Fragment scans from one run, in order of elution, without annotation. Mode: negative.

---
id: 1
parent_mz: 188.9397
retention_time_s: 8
peaks:
  126.9053: 100

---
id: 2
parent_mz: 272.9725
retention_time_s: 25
peaks:
  124.9917: 100
  125.2852: 12

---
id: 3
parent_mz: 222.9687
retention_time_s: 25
peaks:
  124.9918: 100
  187.0680: 81

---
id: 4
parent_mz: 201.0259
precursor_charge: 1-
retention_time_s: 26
peaks:
  157.0359: 100

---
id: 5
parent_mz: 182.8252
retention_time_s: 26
peaks:
  124.0096: 6
  124.9913: 100
  126.9877: 6
  128.0361: 6
  180.8275: 23
  180.8429: 11
  182.8260: 45

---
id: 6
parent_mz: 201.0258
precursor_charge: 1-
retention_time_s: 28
peaks:
  157.0360: 100

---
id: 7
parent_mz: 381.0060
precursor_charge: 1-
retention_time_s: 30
peaks:
  126.9051: 100

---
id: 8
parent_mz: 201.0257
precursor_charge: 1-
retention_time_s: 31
peaks:
  113.0459: 16
  157.0348: 100

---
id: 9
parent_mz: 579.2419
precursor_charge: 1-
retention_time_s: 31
peaks:
  126.9050: 100

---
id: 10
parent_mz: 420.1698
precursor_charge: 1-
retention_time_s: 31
peaks:
  126.9050: 100
  164.8999: 35
  166.0211: 69
  168.9127: 34
  178.9195: 35
  194.9558: 48
  313.0412: 44
  356.9884: 53
  358.9837: 50

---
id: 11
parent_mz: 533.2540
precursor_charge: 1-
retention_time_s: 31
peaks:
  126.9039: 30
  136.8757: 26
  138.8752: 40
  182.8260: 20
  311.0405: 100
  335.0888: 26
  356.9868: 63
  358.9924: 27
  368.9824: 25
  369.9994: 25
  393.0289: 48
  438.9758: 46

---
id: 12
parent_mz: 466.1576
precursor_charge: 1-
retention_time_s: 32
peaks:
  126.9051: 100

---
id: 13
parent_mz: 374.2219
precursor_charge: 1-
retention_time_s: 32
peaks:
  118.9576: 32
  118.9700: 35
  121.0529: 11
  126.9060: 31
  150.9843: 10
  162.0166: 16
  275.0592: 11
  313.0369: 100
  314.0244: 10
  314.0394: 22

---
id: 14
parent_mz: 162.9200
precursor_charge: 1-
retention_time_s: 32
peaks:
  147.0453: 100

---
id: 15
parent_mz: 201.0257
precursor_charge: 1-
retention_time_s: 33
peaks:
  113.0461: 38
  157.0355: 100
  158.0367: 23
  159.0152: 13
  201.0222: 27

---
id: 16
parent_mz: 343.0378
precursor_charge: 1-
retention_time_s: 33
peaks:
  126.9056: 8
  157.0383: 8
  198.8868: 4
  200.8788: 4
  201.0257: 100
  202.0265: 14
  203.0213: 4

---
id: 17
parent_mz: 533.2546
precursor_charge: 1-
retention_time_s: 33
peaks:
  116.9748: 43
  138.8762: 36
  311.0419: 100
  329.0141: 38
  414.9383: 47

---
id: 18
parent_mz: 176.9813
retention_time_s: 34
peaks:
  132.9912: 100

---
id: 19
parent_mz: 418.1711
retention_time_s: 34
peaks:
  140.8702: 19
  162.9202: 48
  164.0710: 14
  164.9046: 15
  165.0214: 10
  253.0839: 12
  253.0936: 45
  275.0621: 29
  313.0383: 19
  328.9777: 11
  335.0822: 32
  356.9891: 100
  357.9913: 12
  358.9889: 22

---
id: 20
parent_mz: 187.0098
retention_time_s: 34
peaks:
  124.9917: 14
  141.0042: 15
  143.0190: 100

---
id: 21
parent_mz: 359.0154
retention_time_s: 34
peaks:
  126.9053: 10
  152.0544: 6
  173.0137: 17
  174.9905: 6
  201.0262: 41
  202.0262: 14
  217.0041: 100
  218.0072: 6
  276.9845: 8
  313.0348: 6

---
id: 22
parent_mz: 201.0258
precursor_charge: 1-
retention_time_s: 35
peaks:
  113.0462: 17
  157.0366: 100
  158.0382: 25
  201.0263: 14

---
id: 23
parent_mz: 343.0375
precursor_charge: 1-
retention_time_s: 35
peaks:
  126.9055: 6
  157.0361: 17
  201.0019: 4
  201.0252: 100
  202.0283: 15
  203.0222: 13

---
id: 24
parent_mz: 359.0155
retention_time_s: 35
peaks:
  126.9026: 11
  134.9686: 8
  156.9821: 9
  167.1131: 9
  173.0137: 32
  174.9895: 20
  178.9201: 9
  201.0241: 30
  202.0310: 11
  217.0035: 100
  277.0091: 9
  277.0591: 8
  278.9814: 10

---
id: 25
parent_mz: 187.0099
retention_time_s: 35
peaks:
  141.0001: 63
  141.0044: 80
  143.0204: 100
  159.0177: 54

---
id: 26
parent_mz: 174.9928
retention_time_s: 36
peaks:
  132.9825: 100

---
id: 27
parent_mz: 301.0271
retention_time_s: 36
peaks:
  126.9046: 36
  159.0151: 100
  201.0261: 52
  202.0253: 27
  240.9979: 40

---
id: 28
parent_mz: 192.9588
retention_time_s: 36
peaks:
  124.9905: 100

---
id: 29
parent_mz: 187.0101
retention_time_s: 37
peaks:
  141.0058: 29
  143.0223: 100
  159.0148: 27

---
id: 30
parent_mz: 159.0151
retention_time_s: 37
peaks:
  141.0014: 100

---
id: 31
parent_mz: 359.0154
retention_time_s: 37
peaks:
  173.0139: 10
  174.9923: 28
  201.0278: 28
  217.0024: 100
  277.0071: 12

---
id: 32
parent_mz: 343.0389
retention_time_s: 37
peaks:
  126.9068: 7
  152.9724: 5
  157.0335: 19
  201.0255: 100
  202.0302: 15
  202.9297: 8

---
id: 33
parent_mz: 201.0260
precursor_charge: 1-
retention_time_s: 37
peaks:
  113.0458: 24
  114.0475: 10
  157.0357: 100
  158.0383: 11

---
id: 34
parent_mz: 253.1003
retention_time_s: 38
peaks:
  101.0249: 100
  113.0243: 33
  115.0392: 27
  119.0341: 50
  175.0574: 51

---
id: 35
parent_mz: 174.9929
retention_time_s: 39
peaks:
  132.9858: 100

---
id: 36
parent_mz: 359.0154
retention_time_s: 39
peaks:
  174.9920: 18
  201.0261: 59
  202.0264: 10
  217.0036: 100
  218.0072: 10

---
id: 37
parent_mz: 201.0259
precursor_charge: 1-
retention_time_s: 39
peaks:
  113.0453: 39
  157.0360: 100
  158.0373: 24
  201.0282: 18

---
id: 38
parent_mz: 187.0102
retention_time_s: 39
peaks:
  126.9055: 21
  130.0867: 18
  143.0203: 100
  159.0135: 21

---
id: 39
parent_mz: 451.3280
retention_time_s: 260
peaks:
  451.3300: 100

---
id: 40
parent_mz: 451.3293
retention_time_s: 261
peaks:
  397.8711: 41
  451.3304: 100

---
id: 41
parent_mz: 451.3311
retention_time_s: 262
peaks:
  330.8645: 40
  451.3255: 100

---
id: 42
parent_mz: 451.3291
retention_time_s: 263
peaks:
  288.8871: 30
  451.3243: 100

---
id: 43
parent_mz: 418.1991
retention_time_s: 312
peaks:
  418.1984: 100

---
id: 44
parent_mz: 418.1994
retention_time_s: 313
peaks:
  163.0865: 68
  190.0976: 100
  418.1959: 92

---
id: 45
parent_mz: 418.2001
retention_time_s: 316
peaks:
  163.0848: 38
  190.0986: 100
  294.8971: 41
  310.1309: 37
  418.2025: 91

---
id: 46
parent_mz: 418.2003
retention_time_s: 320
peaks:
  163.0871: 66
  190.0966: 38
  201.1089: 40
  310.8759: 41
  418.1961: 100

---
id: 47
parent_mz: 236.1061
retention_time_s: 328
peaks:
  177.0938: 51
  192.1175: 100

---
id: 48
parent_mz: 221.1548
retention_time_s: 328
peaks:
  220.1468: 100
  221.1486: 71

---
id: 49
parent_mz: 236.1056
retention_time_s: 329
peaks:
  236.1061: 100

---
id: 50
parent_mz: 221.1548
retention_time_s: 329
peaks:
  205.1233: 34
  221.1558: 100

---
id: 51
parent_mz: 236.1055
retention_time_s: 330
peaks:
  177.0969: 100

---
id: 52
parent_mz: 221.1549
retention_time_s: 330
peaks:
  221.1529: 100

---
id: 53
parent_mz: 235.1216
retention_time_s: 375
peaks:
  177.0928: 100
  192.1174: 33
  235.1237: 49

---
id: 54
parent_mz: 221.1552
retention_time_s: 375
peaks:
  156.9432: 20
  221.1524: 100

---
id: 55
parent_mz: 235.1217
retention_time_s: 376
peaks:
  149.0592: 19
  177.0914: 88
  177.1167: 21
  218.0946: 35
  235.1216: 100

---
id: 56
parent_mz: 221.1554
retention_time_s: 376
peaks:
  182.9214: 18
  221.1549: 100

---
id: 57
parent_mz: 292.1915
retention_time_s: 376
peaks:
  188.9431: 17
  193.1600: 24
  220.1455: 23
  221.1525: 25
  235.1240: 100
  236.1011: 17
  236.1243: 31

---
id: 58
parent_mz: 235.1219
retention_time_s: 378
peaks:
  177.0921: 59
  207.1393: 45
  218.0948: 52
  220.0948: 22
  235.1219: 100

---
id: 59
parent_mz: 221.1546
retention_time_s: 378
peaks:
  116.9497: 44
  221.1540: 100

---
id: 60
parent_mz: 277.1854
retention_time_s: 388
peaks:
  277.1846: 100

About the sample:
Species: Asparagopsis taxiformis
MS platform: Bruker timsTOF
Preparation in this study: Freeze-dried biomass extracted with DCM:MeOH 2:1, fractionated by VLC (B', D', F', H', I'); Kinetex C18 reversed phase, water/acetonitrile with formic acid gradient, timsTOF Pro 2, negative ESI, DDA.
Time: Winter
Sampling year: 2022
Material: gametophyte thalli
Sample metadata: sample source: sample; chromatography: Reversed phase; Phenomenex Kinetex C18 (50 x 2.1mm,1.7um)
Data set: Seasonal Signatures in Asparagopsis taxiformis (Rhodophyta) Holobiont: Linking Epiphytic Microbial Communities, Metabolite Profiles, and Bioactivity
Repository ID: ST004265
